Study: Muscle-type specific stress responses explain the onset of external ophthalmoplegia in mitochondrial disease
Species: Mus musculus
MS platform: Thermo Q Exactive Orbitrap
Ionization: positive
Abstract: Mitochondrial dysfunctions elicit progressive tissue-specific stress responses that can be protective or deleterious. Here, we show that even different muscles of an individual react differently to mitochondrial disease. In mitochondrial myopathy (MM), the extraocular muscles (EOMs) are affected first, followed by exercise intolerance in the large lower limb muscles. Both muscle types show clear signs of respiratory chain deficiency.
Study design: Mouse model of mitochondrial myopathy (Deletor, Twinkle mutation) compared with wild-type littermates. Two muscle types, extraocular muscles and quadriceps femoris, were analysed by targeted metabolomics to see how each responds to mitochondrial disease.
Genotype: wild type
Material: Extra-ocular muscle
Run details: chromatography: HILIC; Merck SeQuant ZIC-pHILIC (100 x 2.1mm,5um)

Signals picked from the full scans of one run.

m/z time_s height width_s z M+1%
416.267 123 1.9e5 12 - -
163.112 123 1.8e5 7 - -
409.367 123 1.6e5 8 - -
387.329 123 1.3e5 8 - -
159.076 124 2.0e6 19 1 9
341.305 124 1.7e6 15 - -
253.253 124 1.6e6 17 1 26
344.316 124 1.4e6 19 1 27
462.146 124 5.0e5 15 1 48
399.346 124 4.9e5 16 - -
383.315 124 4.7e5 20 - -
307.129 124 4.3e5 19 - -
388.342 124 4.3e5 28 - -
714.605 124 3.9e5 17 - -
351.289 124 3.8e5 14 - -
511.303 124 3.5e5 9 - -
428.372 124 3.4e5 15 - -
385.331 124 3.3e5 8 - -
610.184 124 3.0e5 10 - -
430.389 124 2.7e5 13 - -
379.320 124 2.0e5 12 - -
455.373 124 1.6e5 6 - -
323.294 124 1.5e5 6 - -
371.315 126 6.1e5 20 - -
360.309 126 6.0e5 21 - -
372.311 126 5.3e5 15 - -
400.341 126 4.6e5 15 - -
718.480 126 3.6e5 16 - -
322.274 126 2.9e5 7 - -
401.326 126 2.2e5 6 - -
474.379 126 2.0e5 9 - -
425.306 126 1.8e5 6 - -
518.262 126 1.6e5 6 - -
358.294 127 9.2e5 15 - -
303.231 127 6.8e5 15 - -
366.373 127 5.1e5 22 - -
235.242 127 3.6e5 14 - -
743.639 127 3.1e5 12 - -
472.363 127 2.6e5 7 - -
342.273 127 2.4e5 6 - -
